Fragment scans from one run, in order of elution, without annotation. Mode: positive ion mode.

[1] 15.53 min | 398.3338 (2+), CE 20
41.0376, 60
43.0537, 15
45.0333, 57
47.0680, 18
55.0541, 18
56.0486, 29
57.0692, 100
61.0385, 17
67.0540, 21
82.0608, 17
89.0579, 19
98.9821, 13
111.1139, 42
165.0940, 16
184.0707, 55
185.0698, 23
213.1956, 16
236.0540, 20
262.2460, 33
264.2636, 45
265.2672, 19
369.7365, 18

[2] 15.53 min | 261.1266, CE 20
146.0934, 57
149.1664, 11
155.0474, 11
196.9128, 11
233.0928, 20
259.2735, 11
261.1277, 100

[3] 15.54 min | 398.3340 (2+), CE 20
43.0526, 13
45.0327, 100
53.0381, 23
55.0539, 29
56.0489, 31
57.0688, 96
60.0806, 34
61.0397, 28
71.0729, 31
71.0856, 46
83.0838, 31
121.0635, 13
166.0586, 20
184.0737, 44
209.1119, 17
262.2498, 69
264.2637, 99
265.2700, 19
333.1614, 23
354.3618, 22
428.2809, 27
430.3004, 13

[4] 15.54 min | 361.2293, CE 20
46.9941, 23
61.0404, 26
72.9452, 4
83.0201, 6
90.9732, 20
124.0654, 4
159.1235, 21
192.7686, 4
212.8490, 4
246.7987, 4
288.2916, 4
297.2846, 4
303.9556, 4
354.9719, 4
361.2292, 100

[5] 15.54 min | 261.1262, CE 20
45.0323, 45
72.9976, 9
80.0687, 9
122.0568, 9
136.0171, 9
149.8929, 9
175.9147, 9
186.1273, 34
199.1512, 9
208.2650, 9
214.1719, 9
227.2464, 9
261.1281, 100

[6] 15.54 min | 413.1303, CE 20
41.9908, 8
50.8966, 8
57.0319, 48
63.9203, 8
71.0831, 42
91.0525, 34
124.9950, 9
127.1090, 8
139.1771, 8
142.9359, 100
184.0699, 62
207.9385, 8
209.1280, 22
229.1893, 18
236.9556, 8
251.9213, 8
262.8848, 8
278.2792, 27
293.1478, 30
302.1603, 41
339.2632, 29
396.4151, 21

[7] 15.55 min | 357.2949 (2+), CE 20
43.5719, 10
45.8948, 10
55.0532, 28
57.0692, 100
58.0644, 87
59.9891, 50
72.8822, 10
78.3802, 10
82.0632, 13
83.0207, 99
124.9970, 55
146.9558, 43
175.1085, 40
176.0630, 47
184.0670, 99
236.2340, 20
256.1930, 60
262.2418, 12
265.2649, 59
299.1574, 37
300.0539, 12
359.2012, 91

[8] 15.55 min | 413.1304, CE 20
57.0323, 16
69.0667, 16
83.9398, 4
121.0652, 16
142.9352, 100
147.0791, 11
171.1157, 25
184.0687, 16
209.2551, 4
215.0857, 22
227.1234, 12
239.1477, 12
252.2382, 4
255.0945, 4
263.0552, 17
296.3260, 4
301.1377, 22
316.3192, 4
336.3134, 4
342.9638, 4
354.7055, 4
383.7704, 10

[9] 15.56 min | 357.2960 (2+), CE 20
46.0644, 22
54.1448, 4
58.0656, 23
60.0804, 41
68.3888, 4
80.0054, 4
81.7539, 4
86.0950, 13
102.9971, 4
109.1029, 14
122.3383, 4
125.0512, 4
125.4840, 4
135.2575, 4
167.1770, 22
171.1543, 23
184.0692, 100
184.8943, 6
262.2461, 14
299.1570, 20
359.2097, 46
616.2004, 4

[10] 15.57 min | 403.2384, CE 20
55.0519, 14
57.0329, 28
81.0677, 49
81.8733, 5
102.1089, 5
104.1311, 5
112.0464, 26
124.9984, 23
135.9802, 14
170.1795, 5
184.0688, 14
211.9283, 20
240.1624, 5
261.0510, 19
288.1362, 32
329.4083, 10
356.0566, 5
370.1835, 5
403.2406, 100

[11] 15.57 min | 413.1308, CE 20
44.9900, 7
60.9008, 7
131.0842, 34
142.9366, 100
184.0783, 27
187.1105, 21
188.8780, 7
196.1273, 10
203.1413, 20
227.1806, 33
239.2301, 40
242.0047, 33
271.1516, 35
296.1453, 24
306.0967, 7
333.7357, 7
340.7320, 7
345.9684, 7
396.2243, 7
396.4189, 39
413.1322, 31

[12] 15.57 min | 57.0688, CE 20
40.8498, 100

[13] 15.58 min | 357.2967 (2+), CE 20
43.0536, 63
45.0321, 34
45.5261, 7
55.0531, 52
62.8168, 7
69.0688, 42
69.3514, 7
95.0730, 19
98.9824, 31
107.5183, 7
116.0585, 44
118.0086, 7
124.9982, 30
131.0985, 8
151.4015, 7
156.3791, 7
184.0716, 100
245.4130, 7
262.2507, 34
264.2672, 27
347.2093, 37
358.9717, 23

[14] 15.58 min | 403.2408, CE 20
55.0530, 91
57.0667, 85
58.0737, 60
61.0825, 95
68.0566, 75
91.9198, 14
124.9984, 91
177.0652, 15
184.0718, 100
209.0556, 62
209.1140, 75
212.0746, 63
264.2700, 72
275.0975, 14
279.1299, 60
329.1067, 31
338.0450, 14
347.9416, 14
368.6639, 14
384.3051, 63
403.2427, 77

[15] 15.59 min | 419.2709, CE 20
70.0755, 5
123.9779, 2
163.2113, 2
173.0579, 2
184.0683, 2
196.0294, 2
259.9623, 2
276.7658, 2
288.7401, 2
298.1090, 2
318.9944, 2
328.1949, 3
358.1684, 7
362.8985, 2
368.8088, 2
400.2823, 3
409.2253, 2
414.3631, 4
419.2701, 100

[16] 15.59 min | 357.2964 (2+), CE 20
43.0168, 44
43.0527, 36
44.2237, 6
46.2554, 6
47.1340, 6
55.0528, 35
66.2866, 6
88.3419, 6
96.7479, 6
108.0765, 31
124.9994, 57
126.0019, 23
156.9471, 24
184.0689, 78
204.7597, 18
250.9680, 11
264.2641, 100
285.2898, 26
285.6888, 8
286.0331, 10
320.3261, 33
359.2128, 27

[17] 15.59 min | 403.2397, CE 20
67.0550, 16
85.0960, 19
97.9559, 6
116.8352, 6
184.0752, 22
202.0736, 19
202.1232, 6
204.0557, 30
221.1326, 6
238.7372, 6
265.2676, 27
271.8174, 6
289.1355, 6
294.1465, 23
295.0976, 7
299.8047, 6
317.8221, 6
320.1858, 6
384.4090, 23
403.2407, 100

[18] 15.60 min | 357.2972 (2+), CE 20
50.1659, 6
53.0380, 35
55.0530, 40
57.0678, 25
58.0665, 38
61.2152, 6
63.3286, 6
78.0535, 6
78.9335, 6
83.0851, 37
85.4818, 6
89.9802, 6
90.2786, 6
104.3172, 6
109.8219, 6
147.0031, 18
184.0706, 37
185.0734, 37
264.2626, 100
264.2928, 28
358.9690, 14
447.3199, 21

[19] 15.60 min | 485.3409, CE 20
45.0325, 100
46.0367, 26
54.0500, 7
67.9878, 7
74.0326, 7
85.0972, 47
121.0604, 36
122.9022, 7
129.0697, 24
129.9995, 7
134.0884, 14
209.1120, 37
211.1300, 30
273.1562, 30
282.2536, 11
291.2250, 11
291.9605, 8
325.1013, 30
360.2086, 32
441.3142, 36
479.2416, 15
485.3348, 10

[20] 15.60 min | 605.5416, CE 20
41.0391, 32
56.0554, 30
95.0839, 24
172.0334, 14
179.0387, 4
184.0746, 26
186.9088, 4
209.8626, 4
220.1521, 4
251.0019, 19
264.7126, 4
317.0961, 16
352.0051, 4
415.6858, 4
418.2630, 5
474.7304, 4
522.5073, 7
528.0807, 17
560.0563, 16
562.9756, 5
603.5245, 26
605.5366, 100

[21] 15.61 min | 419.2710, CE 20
46.9443, 2
146.9861, 2
151.0285, 9
155.0085, 18
159.0457, 2
170.0483, 2
211.1716, 2
240.0946, 12
303.3147, 2
348.1849, 8
372.1365, 2
374.1403, 2
393.9063, 2
409.3524, 2
419.2689, 100

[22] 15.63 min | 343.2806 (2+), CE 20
41.0381, 7
43.0532, 43
45.0338, 10
56.0487, 19
57.0685, 24
60.0793, 20
65.0375, 13
67.0527, 13
69.0701, 15
71.0716, 7
71.0859, 14
86.0936, 22
93.0682, 11
105.0428, 9
124.9968, 11
154.9669, 13
184.0708, 100
185.0746, 10
234.9883, 12
236.2334, 11
264.2649, 60
283.2782, 8

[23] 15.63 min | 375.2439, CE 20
55.0809, 2
106.9974, 2
176.1482, 2
236.8225, 2
249.1177, 11
253.0352, 2
256.8950, 2
296.1128, 8
301.8957, 2
314.8757, 2
316.9177, 2
336.8035, 2
337.1497, 2
352.3743, 3
369.9083, 2
375.2448, 100

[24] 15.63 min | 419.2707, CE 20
55.0531, 10
57.0424, 6
72.0633, 2
139.0783, 13
157.7994, 2
169.9950, 2
211.7498, 2
213.1656, 13
216.9190, 3
226.9499, 5
279.7518, 8
284.2639, 3
293.1497, 13
312.9703, 11
317.3180, 2
322.3381, 2
326.4030, 2
340.7320, 2
356.1154, 7
376.1854, 11
380.1630, 5
419.2715, 100

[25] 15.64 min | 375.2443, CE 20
60.0720, 1
110.0988, 1
130.9909, 3
140.1411, 4
179.8725, 1
252.7777, 1
278.8642, 1
335.0751, 1
375.2448, 100

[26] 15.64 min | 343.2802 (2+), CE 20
41.7772, 2
43.0536, 16
44.0493, 23
45.0325, 11
55.0532, 13
57.0694, 16
60.0807, 22
67.0415, 16
91.5434, 2
107.0849, 10
124.9986, 39
125.7977, 5
184.0712, 82
185.0725, 12
185.0826, 13
256.2578, 8
264.2631, 100
264.4906, 6
265.2700, 26
266.2745, 9
266.7638, 5
345.2325, 6

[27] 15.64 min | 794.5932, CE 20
72.0874, 15
123.1148, 11
146.9801, 15
184.0698, 100
184.0834, 14
304.2545, 14
382.1270, 10
403.2435, 10
467.2271, 9
542.4892, 23
577.5098, 12
607.5465, 15
626.5082, 10
634.8685, 9
650.6348, 11
666.4714, 14
695.7612, 13
725.5530, 20
726.5413, 9
782.5645, 16
792.6012, 13
794.5997, 22

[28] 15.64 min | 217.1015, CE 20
57.0684, 100
70.9559, 83
81.0534, 17
108.1418, 17
111.8572, 17
134.0446, 17

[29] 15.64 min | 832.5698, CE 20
146.9812, 19
147.0219, 20
164.9190, 28
184.0703, 100
186.0116, 18
256.1603, 24
370.3499, 32
401.8124, 20
439.2204, 18
467.0298, 18
630.6113, 29
647.4866, 26
649.5003, 27
650.5732, 45
650.5923, 38
651.5119, 38
651.5908, 29
652.5916, 81
666.4786, 18
694.7855, 19
727.5490, 19
832.5630, 51

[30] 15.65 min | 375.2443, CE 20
62.9814, 5
95.8948, 1
128.8872, 1
150.9879, 1
159.0875, 9
168.9842, 1
180.9745, 1
191.8750, 1
240.8888, 1
249.1547, 12
267.8878, 1
314.8980, 1
375.2452, 100

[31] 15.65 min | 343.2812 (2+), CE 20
41.0378, 21
43.0415, 7
43.0542, 13
45.0334, 8
45.9279, 2
57.0695, 26
60.0795, 35
71.0733, 13
81.0693, 5
84.6081, 9
86.0945, 9
91.0524, 16
109.1020, 10
124.9989, 22
137.1302, 10
166.0594, 8
184.0710, 100
185.0694, 9
264.2659, 63
265.2684, 5
345.2372, 8
400.6542, 2

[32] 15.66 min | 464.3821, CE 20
55.0507, 8
102.0438, 1
112.9856, 4
165.0191, 3
173.0066, 6
178.9504, 1
184.0706, 6
195.2117, 1
220.8522, 1
251.1159, 4
264.0564, 5
302.1826, 9
305.2469, 6
363.6564, 5
392.8002, 3
398.7028, 5
405.2195, 7
421.1577, 1
423.1017, 1
434.2536, 1
435.2040, 7
464.3831, 100

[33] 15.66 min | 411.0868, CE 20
104.0108, 7
109.0980, 24
129.9421, 7
136.0739, 7
142.9354, 26
148.9827, 31
168.0089, 7
179.0681, 7
186.0755, 31
188.1313, 7
196.0684, 22
206.8972, 7
208.7597, 7
273.0000, 28
274.2055, 13
295.1876, 27
296.1588, 37
299.2988, 7
301.0661, 23
313.2647, 34
361.2183, 16
411.0874, 100

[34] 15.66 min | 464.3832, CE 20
45.9982, 1
46.9680, 1
85.0145, 1
139.0325, 1
184.0741, 4
218.0579, 4
220.9694, 5
274.9932, 1
275.0141, 1
279.1025, 3
280.9699, 3
317.1893, 4
319.0843, 1
328.1206, 4
344.3857, 1
359.7053, 5
423.9622, 1
426.2986, 5
464.3822, 100

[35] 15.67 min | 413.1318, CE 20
69.0727, 17
83.0841, 14
101.9533, 3
103.0526, 12
107.0592, 3
142.9358, 100
144.9396, 6
156.0235, 3
165.0888, 15
165.1996, 6
170.9947, 9
175.9523, 14
182.0310, 12
184.0770, 19
195.0314, 16
224.1297, 3
236.0589, 9
279.2495, 16
294.1651, 14
323.7362, 18
372.1639, 11
413.1286, 7

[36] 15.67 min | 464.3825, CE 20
95.0442, 8
125.0552, 7
136.9940, 2
178.1397, 2
184.0704, 2
231.1650, 10
244.9995, 2
256.8220, 2
264.2622, 5
265.2655, 8
321.7852, 2
325.3418, 2
346.7640, 2
385.3380, 8
387.0710, 5
390.0229, 2
407.3489, 7
410.6509, 2
411.9769, 2
425.3938, 2
432.3429, 10
464.3822, 100

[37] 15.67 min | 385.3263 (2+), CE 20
43.8399, 11
54.0325, 45
58.9083, 11
60.0792, 100
61.0321, 11
74.2843, 11
75.8065, 11
82.0626, 48
83.3102, 11
86.0957, 50
89.0850, 11
107.0839, 69
124.9951, 92
149.7544, 11
184.0709, 75
205.1015, 56
221.9678, 12
236.2316, 69
259.2401, 48
264.2582, 80
265.2680, 38
559.9404, 12

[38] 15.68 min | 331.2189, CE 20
41.0417, 68
50.0146, 16
53.9091, 16
71.0824, 45
74.0434, 16
107.0838, 70
161.1281, 62
197.1331, 43
241.7238, 16
274.2483, 16
309.1732, 16
327.7901, 16
331.2173, 100

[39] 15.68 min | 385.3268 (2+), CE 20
43.0539, 89
45.0325, 83
50.0858, 8
68.7533, 8
71.0741, 55
72.5150, 8
80.0349, 8
86.0950, 31
98.9836, 44
125.0003, 60
125.8082, 8
184.0696, 53
185.0739, 47
207.1193, 35
236.2350, 21
262.2485, 36
264.2636, 100
327.2243, 19
343.4554, 19
348.2873, 30
369.3850, 31
586.5885, 20

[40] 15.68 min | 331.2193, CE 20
74.9155, 6
87.8993, 6
115.0539, 16
160.0738, 31
161.0384, 23
184.1408, 6
192.9913, 6
214.1765, 6
219.0062, 6
245.0635, 6
287.1448, 34
331.2199, 100

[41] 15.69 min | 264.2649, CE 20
61.0677, 11
80.0349, 11
121.0636, 100
242.7365, 11
243.1089, 11

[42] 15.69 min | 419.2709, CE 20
71.0823, 14
79.0540, 14
95.0839, 4
116.9255, 19
124.9982, 14
135.9819, 15
138.1702, 3
155.0066, 13
160.1656, 3
166.0626, 9
200.8271, 3
223.0223, 9
228.9870, 17
239.0676, 3
254.2016, 3
291.7820, 3
307.1811, 3
307.7405, 3
309.1013, 3
310.0969, 3
360.1790, 4
419.2692, 100

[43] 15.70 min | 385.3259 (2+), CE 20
41.3880, 5
43.0529, 24
55.0531, 36
57.0688, 12
60.0424, 22
72.6984, 6
108.5966, 6
124.9966, 34
184.0710, 73
185.0757, 23
216.1396, 8
262.2511, 34
264.2641, 100
302.1667, 14
324.3244, 20
327.1869, 15
360.2239, 30
368.3792, 20
369.3890, 14
387.1174, 16
458.1025, 10
559.2414, 6

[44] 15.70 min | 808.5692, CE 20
43.0536, 5
57.0675, 6
85.1011, 4
86.0952, 6
137.1298, 3
146.9799, 44
184.0709, 100
603.5289, 6
604.5242, 3
623.4886, 12
624.5619, 8
625.5076, 12
626.5756, 15
652.5960, 3
750.5646, 5
750.5899, 3
751.5712, 4
782.5564, 4
786.5863, 4
804.5368, 4
806.5543, 44
808.5712, 56

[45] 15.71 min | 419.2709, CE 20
58.0142, 3
105.8608, 3
127.9788, 3
128.1460, 3
184.0708, 9
216.9195, 14
254.9439, 3
286.1394, 16
293.1313, 3
321.1454, 14
329.2287, 11
337.8600, 3
341.0338, 3
344.3857, 3
348.7102, 14
352.2292, 3
372.2829, 10
381.7486, 3
419.2729, 100

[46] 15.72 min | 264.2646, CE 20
66.0333, 59
74.0326, 16
87.0426, 100
113.0586, 100
178.1817, 16
192.8690, 16
203.7757, 16
204.2044, 16

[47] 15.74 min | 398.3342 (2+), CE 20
41.0380, 27
43.0533, 58
45.0333, 32
55.0540, 37
57.0686, 24
80.0562, 19
85.1017, 17
121.0637, 24
156.9438, 24
165.0902, 32
184.0701, 100
184.0877, 19
185.0741, 21
210.1219, 20
227.1251, 23
242.5875, 18
262.2505, 27
264.2633, 48
276.9822, 23
314.2404, 28
390.2834, 24
598.6141, 20

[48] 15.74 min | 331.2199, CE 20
43.9732, 12
50.9594, 12
159.9687, 12
171.0993, 12
189.1648, 53
195.1194, 12
196.9482, 67
249.7606, 12
291.1837, 19
323.7958, 12
331.2180, 100

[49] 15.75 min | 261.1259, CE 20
99.8975, 9
199.0447, 9
202.7718, 9
217.1262, 9
220.1334, 9
227.0238, 9
233.8905, 9
251.0390, 9
261.1270, 100

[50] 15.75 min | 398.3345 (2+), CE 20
41.0390, 41
43.0536, 96
45.0330, 100
45.0472, 22
55.0522, 24
57.0696, 86
69.0690, 21
71.0847, 21
83.0837, 29
93.0683, 19
97.1009, 18
103.0509, 30
122.0657, 19
151.9043, 23
163.0171, 21
184.0710, 54
262.2493, 30
311.2876, 20
339.1621, 24
371.2547, 19
400.3112, 18
613.5976, 23

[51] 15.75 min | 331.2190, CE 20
82.0725, 15
120.0798, 55
122.9876, 15
136.1102, 60
136.8561, 15
165.8766, 15
170.9551, 65
176.8164, 15
192.1581, 15
256.8698, 15
331.2168, 100

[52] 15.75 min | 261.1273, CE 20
43.0527, 27
61.0385, 36
109.0360, 4
135.8302, 4
144.0247, 4
225.1261, 4
232.1965, 4
261.1281, 100

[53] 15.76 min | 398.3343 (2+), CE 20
43.0542, 19
45.0330, 43
55.0535, 19
57.0681, 9
57.0737, 13
61.0391, 10
71.0712, 13
71.0822, 7
124.9977, 34
129.0679, 10
184.0704, 100
190.8989, 7
262.2504, 33
264.2634, 33
265.2679, 10
266.2748, 5
310.3046, 6
339.2248, 9
400.2932, 10
403.1273, 7
540.5046, 9
594.5601, 7

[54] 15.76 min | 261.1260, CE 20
40.9765, 10
63.9831, 10
111.0939, 10
147.1348, 10
216.8437, 10
238.9457, 30
261.1260, 100

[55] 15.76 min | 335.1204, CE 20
73.0268, 100
169.0005, 20
174.8407, 20
176.7830, 20
182.9292, 20
187.9934, 20
197.1644, 20
213.9833, 20
215.0521, 63
239.0724, 20
270.1202, 20
273.2190, 98
317.2307, 96
319.9580, 20
326.7267, 20
335.1221, 65

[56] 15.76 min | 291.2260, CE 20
42.9557, 22
73.0270, 83
108.9113, 22
114.9401, 22
161.1617, 24
207.1777, 22
215.1225, 100
235.1228, 22
274.3108, 22
291.2291, 93

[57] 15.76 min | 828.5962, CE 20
174.1102, 5
184.0704, 100
186.0745, 5
240.1918, 5
244.2086, 6
408.8301, 4
460.3221, 4
502.3203, 7
577.5311, 4
617.5085, 4
625.5610, 5
647.4912, 5
690.6292, 5
806.5274, 4
808.5430, 7
808.5689, 9
810.5902, 17
811.5961, 5
811.7049, 5
826.5878, 8
826.6409, 4
828.6025, 11

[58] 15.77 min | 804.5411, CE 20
58.0728, 14
119.0836, 11
146.9786, 49
147.9830, 12
157.0973, 14
184.0702, 67
185.0739, 18
314.2709, 13
342.1921, 13
353.1943, 12
441.2219, 11
542.4800, 11
600.4995, 11
602.5216, 13
602.8743, 11
621.4854, 16
623.4890, 33
747.4805, 16
795.6434, 15
802.5242, 13
802.6763, 12
804.5373, 100

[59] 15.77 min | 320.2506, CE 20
48.0513, 7
59.0410, 7
112.9002, 7
157.0969, 22
164.0963, 22
173.8611, 7
193.8788, 7
195.8977, 32
224.2191, 7
227.0806, 7
235.2819, 7
248.9565, 7
286.8789, 7
297.8051, 7
312.2206, 7
320.2502, 100

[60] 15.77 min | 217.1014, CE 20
57.0557, 100
61.8341, 100
81.5749, 100
84.7249, 100
86.0262, 100
99.5130, 100
138.2626, 100
159.7442, 100
173.1427, 100
210.4892, 100

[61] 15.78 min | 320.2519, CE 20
57.9543, 14
89.9057, 14
114.9233, 14
132.1624, 14
151.8118, 14
152.9098, 14
156.9161, 14
190.1372, 14
192.8647, 14
258.0172, 14
261.0354, 14
265.8825, 14
289.1355, 14
296.2395, 14
303.2545, 14
320.2525, 100

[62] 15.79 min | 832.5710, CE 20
53.0370, 16
119.0846, 18
146.9878, 16
184.0703, 100
198.9254, 16
216.1819, 14
226.0773, 14
466.2840, 31
491.1216, 14
589.7991, 18
627.5344, 15
649.5069, 45
650.5720, 42
652.5934, 23
689.6302, 13
721.5579, 23
743.4469, 15
806.5645, 18
809.5719, 15
812.5304, 15
821.3402, 18
832.5667, 52

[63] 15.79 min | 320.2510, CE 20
41.0378, 34
41.9419, 6
117.1207, 6
140.8434, 6
230.1366, 6
293.0398, 6
320.2530, 100

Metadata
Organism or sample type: Homo sapiens
Acquired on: Bruker TIMS tof MS
Extract: FASP filtrate
Material: urine
Sample: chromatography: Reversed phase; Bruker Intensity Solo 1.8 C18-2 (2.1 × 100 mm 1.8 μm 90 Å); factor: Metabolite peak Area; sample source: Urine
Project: Evaluation of FASP protocol for a mass spectrometry based multiomics analysis of urine sample
